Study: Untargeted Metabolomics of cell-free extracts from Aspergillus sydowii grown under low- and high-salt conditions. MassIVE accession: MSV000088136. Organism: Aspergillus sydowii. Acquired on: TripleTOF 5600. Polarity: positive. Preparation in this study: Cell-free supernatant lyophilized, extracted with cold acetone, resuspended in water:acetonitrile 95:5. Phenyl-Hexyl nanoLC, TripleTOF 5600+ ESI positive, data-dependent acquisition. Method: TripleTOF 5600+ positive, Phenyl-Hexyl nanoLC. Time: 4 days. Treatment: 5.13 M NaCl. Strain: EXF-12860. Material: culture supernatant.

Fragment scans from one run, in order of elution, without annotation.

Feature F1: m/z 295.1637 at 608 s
-----
136.073 <100>
248.937 <5>
249.158 <11>
250.138 <4>
278.135 <6>
278.153 <3>
279.045 <3>
-----

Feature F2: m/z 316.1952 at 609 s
-----
72.081 <6>
87.043 <40>
116.070 <6>
131.070 <5>
139.076 <3>
157.085 <11>
171.146 <19>
171.159 <6>
173.127 <13>
173.140 <6>
175.095 <60>
199.138 <4>
199.149 <5>
207.029 <9>
208.040 <31>
217.155 <10>
223.065 <10>
224.064 <10>
245.152 <9>
252.127 <5>
263.152 <100>
270.160 <6>
275.056 <6>
281.097 <5>
282.045 <17>
298.134 <3>
298.156 <3>
298.186 <7>
-----

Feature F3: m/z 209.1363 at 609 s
-----
59.051 <10>
89.061 <11>
103.074 <18>
115.071 <3>
121.028 <11>
121.086 <3>
123.004 <3>
133.085 <17>
139.038 <27>
147.106 <5>
153.053 <3>
153.085 <8>
153.135 <4>
163.007 <3>
163.032 <9>
165.115 <3>
166.086 <7>
167.066 <10>
167.925 <2>
177.106 <9>
181.132 <5>
190.932 <3>
191.019 <1>
191.065 <2>
191.103 <7>
209.136 <100>
-----

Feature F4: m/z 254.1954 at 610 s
-----
103.076 <10>
136.077 <6>
181.089 <7>
191.086 <11>
195.920 <6>
208.096 <17>
209.140 <100>
213.011 <4>
213.230 <6>
236.088 <10>
254.198 <99>
-----

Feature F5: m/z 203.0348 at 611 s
-----
89.059 <3>
115.112 <7>
127.038 <100>
129.004 <4>
129.067 <5>
129.092 <3>
130.949 <5>
139.071 <9>
143.083 <8>
145.121 <4>
147.076 <3>
157.033 <5>
157.097 <3>
157.155 <3>
167.059 <6>
167.072 <5>
185.080 <11>
203.034 <13>
-----

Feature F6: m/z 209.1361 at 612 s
-----
59.053 <5>
89.060 <8>
103.075 <20>
121.031 <4>
123.006 <1>
133.086 <9>
139.035 <6>
139.047 <6>
147.097 <4>
149.136 <1>
153.090 <3>
163.033 <8>
165.114 <3>
166.087 <1>
177.106 <3>
181.100 <1>
181.113 <1>
181.135 <5>
191.035 <3>
191.065 <1>
191.083 <4>
191.181 <1>
209.135 <100>
-----

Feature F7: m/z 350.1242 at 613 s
-----
95.050 <6>
205.051 <6>
206.082 <74>
218.070 <8>
224.092 <73>
236.093 <2>
238.071 <7>
246.082 <3>
252.081 <3>
252.100 <4>
261.101 <5>
262.108 <3>
286.104 <3>
290.108 <4>
291.988 <3>
304.025 <6>
314.101 <6>
332.114 <37>
350.129 <100>
-----

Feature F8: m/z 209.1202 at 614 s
-----
59.051 <34>
89.060 <45>
103.075 <100>
121.030 <13>
121.065 <9>
121.089 <7>
133.086 <66>
135.120 <6>
139.039 <69>
139.085 <11>
147.101 <50>
149.053 <11>
149.123 <7>
151.039 <7>
151.072 <10>
153.089 <17>
153.136 <26>
163.036 <55>
163.064 <6>
163.090 <10>
163.116 <7>
165.113 <21>
166.085 <10>
167.072 <11>
167.910 <8>
177.108 <6>
177.113 <15>
179.067 <5>
181.098 <6>
181.134 <50>
190.931 <27>
191.028 <12>
191.063 <7>
191.077 <9>
191.128 <21>
194.098 <5>
-----

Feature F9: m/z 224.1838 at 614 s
-----
138.971 <3>
158.974 <5>
178.049 <7>
178.061 <8>
178.098 <8>
179.129 <6>
182.961 <7>
183.047 <8>
192.003 <6>
201.054 <4>
206.057 <4>
206.101 <6>
207.024 <6>
208.031 <100>
210.014 <4>
-----

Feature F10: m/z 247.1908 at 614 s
-----
57.071 <8>
71.087 <6>
85.099 <2>
86.096 <21>
87.099 <11>
88.105 <3>
127.041 <2>
131.949 <4>
132.098 <4>
133.105 <3>
135.122 <5>
141.965 <2>
145.964 <2>
146.972 <3>
155.085 <2>
158.971 <11>
159.132 <2>
161.039 <5>
163.980 <2>
175.976 <3>
181.098 <2>
183.101 <2>
183.117 <3>
188.013 <10>
188.989 <6>
200.993 <4>
201.055 <4>
201.108 <4>
201.123 <5>
206.029 <2>
206.100 <4>
211.097 <4>
229.101 <10>
229.194 <3>
232.093 <3>
247.194 <100>
-----

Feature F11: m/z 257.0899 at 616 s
-----
57.073 <8>
69.072 <9>
83.085 <10>
125.060 <8>
127.040 <9>
139.143 <13>
145.097 <8>
145.123 <100>
149.055 <27>
151.088 <12>
155.989 <8>
169.049 <77>
181.015 <12>
182.957 <8>
183.054 <12>
193.052 <18>
193.089 <17>
197.043 <7>
199.026 <8>
199.051 <18>
199.207 <16>
201.169 <7>
211.005 <13>
211.058 <35>
211.107 <16>
212.039 <14>
213.071 <11>
215.021 <26>
215.078 <21>
216.002 <27>
217.044 <9>
221.093 <9>
221.118 <14>
239.086 <11>
239.103 <11>
239.145 <28>
-----

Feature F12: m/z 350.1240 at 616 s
-----
95.048 <8>
205.042 <4>
205.058 <6>
206.081 <59>
218.068 <8>
224.091 <100>
236.093 <4>
238.071 <11>
244.098 <5>
246.078 <5>
252.096 <6>
260.091 <4>
260.999 <8>
262.103 <4>
274.004 <3>
286.125 <4>
290.098 <6>
304.013 <4>
314.113 <6>
332.116 <40>
332.144 <11>
350.124 <70>
-----

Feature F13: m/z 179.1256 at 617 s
-----
61.029 <2>
69.073 <1>
73.065 <11>
89.061 <14>
91.073 <5>
117.089 <22>
121.020 <3>
133.085 <9>
133.096 <7>
135.100 <2>
147.045 <7>
151.041 <2>
160.986 <2>
161.019 <3>
161.090 <6>
179.125 <100>
-----

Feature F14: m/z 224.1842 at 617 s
-----
141.934 <5>
177.061 <4>
178.086 <6>
179.121 <13>
179.144 <4>
181.038 <9>
182.958 <7>
183.050 <27>
206.051 <14>
206.084 <9>
207.038 <11>
207.114 <11>
208.034 <100>
210.022 <4>
224.186 <61>
-----

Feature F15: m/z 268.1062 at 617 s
-----
136.061 <91>
145.045 <10>
159.981 <5>
163.960 <28>
169.093 <16>
178.049 <6>
178.974 <21>
180.104 <12>
181.131 <6>
194.974 <38>
195.126 <6>
204.097 <13>
205.094 <36>
208.948 <10>
209.126 <93>
209.970 <17>
221.959 <35>
221.998 <23>
222.093 <44>
222.152 <14>
222.971 <100>
223.117 <23>
223.993 <15>
224.077 <9>
226.152 <66>
226.998 <16>
227.078 <7>
227.146 <7>
233.111 <9>
238.070 <15>
250.069 <20>
250.078 <7>
250.109 <19>
250.152 <21>
251.104 <9>
251.145 <9>
-----

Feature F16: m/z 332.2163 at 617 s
-----
72.083 <3>
86.097 <4>
129.972 <5>
173.130 <100>
187.140 <7>
187.152 <7>
201.123 <63>
215.143 <7>
216.118 <3>
223.054 <6>
223.075 <5>
231.176 <8>
243.168 <11>
244.003 <4>
255.080 <3>
268.007 <4>
314.104 <11>
314.146 <4>
314.207 <4>
315.243 <4>
-----

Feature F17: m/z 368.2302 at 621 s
-----
95.047 <7>
131.080 <3>
173.079 <11>
174.076 <13>
187.112 <3>
188.062 <6>
189.083 <4>
197.134 <6>
206.073 <7>
206.088 <14>
206.099 <5>
217.107 <4>
224.093 <42>
233.070 <3>
236.130 <3>
242.121 <6>
242.137 <12>
252.094 <4>
260.060 <4>
281.068 <4>
284.126 <5>
290.107 <4>
292.006 <4>
304.083 <5>
322.123 <11>
323.172 <100>
332.109 <33>
332.133 <13>
350.112 <12>
350.129 <10>
350.154 <6>
350.177 <4>
350.206 <9>
368.225 <90>
-----

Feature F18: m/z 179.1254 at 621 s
-----
73.067 <23>
87.079 <6>
89.061 <10>
91.066 <3>
91.078 <6>
117.092 <22>
133.084 <8>
133.090 <13>
179.126 <100>
-----

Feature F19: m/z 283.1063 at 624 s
-----
86.097 <2>
114.961 <2>
176.118 <3>
185.129 <36>
219.097 <3>
237.015 <3>
237.136 <8>
247.236 <4>
264.978 <4>
265.100 <2>
265.210 <7>
266.998 <12>
267.020 <5>
268.989 <4>
283.106 <100>
-----

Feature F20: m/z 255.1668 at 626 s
-----
197.128 <100>
237.077 <6>
237.133 <5>
255.168 <19>
-----

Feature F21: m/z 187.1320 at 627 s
-----
72.939 <3>
87.099 <3>
89.061 <8>
97.971 <7>
98.974 <9>
99.081 <4>
100.954 <3>
101.963 <6>
102.948 <4>
113.966 <9>
116.949 <8>
117.966 <5>
123.077 <5>
127.076 <3>
128.950 <54>
129.128 <9>
130.941 <6>
131.952 <8>
140.955 <5>
140.988 <23>
141.069 <5>
141.958 <100>
142.119 <5>
142.993 <5>
145.955 <40>
155.107 <12>
159.142 <9>
159.969 <3>
169.041 <5>
169.088 <17>
171.967 <10>
187.135 <88>
-----

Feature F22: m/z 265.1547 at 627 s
-----
72.082 <40>
120.078 <7>
146.065 <2>
149.019 <3>
166.084 <55>
205.082 <2>
219.138 <2>
219.153 <2>
237.158 <2>
265.154 <100>
-----

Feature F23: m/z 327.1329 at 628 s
-----
98.984 <4>
174.996 <9>
201.102 <100>
226.001 <11>
269.086 <9>
281.051 <5>
281.084 <5>
286.061 <7>
308.911 <3>
309.081 <7>
309.157 <3>
-----

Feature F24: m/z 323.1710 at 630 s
-----
69.032 <18>
87.046 <100>
89.058 <64>
99.043 <11>
103.033 <22>
111.041 <45>
129.058 <85>
131.068 <8>
133.086 <87>
139.018 <17>
151.100 <26>
155.076 <71>
173.083 <85>
199.100 <30>
265.100 <23>
305.140 <37>
-----

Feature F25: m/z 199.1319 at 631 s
-----
69.071 <25>
71.051 <3>
111.117 <95>
140.966 <3>
163.151 <3>
170.142 <3>
171.145 <4>
199.136 <100>
-----

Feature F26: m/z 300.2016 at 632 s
-----
89.060 <9>
133.085 <17>
177.113 <12>
239.150 <3>
283.178 <100>
-----

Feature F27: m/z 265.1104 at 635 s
-----
55.058 <1>
72.082 <20>
120.079 <5>
123.076 <2>
133.085 <1>
143.011 <1>
149.024 <2>
166.086 <24>
173.013 <1>
179.062 <1>
207.021 <2>
207.059 <2>
207.111 <2>
219.114 <5>
219.149 <3>
220.099 <4>
229.160 <1>
237.104 <1>
237.122 <2>
247.065 <1>
247.101 <1>
247.113 <1>
247.211 <2>
247.241 <1>
265.114 <100>
-----

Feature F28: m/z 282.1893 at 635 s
-----
222.055 <5>
241.057 <10>
250.005 <5>
264.087 <38>
264.141 <32>
265.099 <5>
265.163 <22>
266.019 <22>
282.187 <100>
-----

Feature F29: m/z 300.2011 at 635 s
-----
89.060 <9>
133.085 <17>
177.113 <12>
195.124 <3>
239.147 <4>
283.176 <100>
-----

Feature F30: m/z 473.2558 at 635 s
-----
85.030 <4>
127.039 <10>
145.048 <28>
163.060 <100>
197.124 <9>
237.143 <4>
256.116 <4>
259.130 <4>
297.043 <7>
455.166 <4>
455.194 <11>
455.222 <11>
473.254 <6>
-----
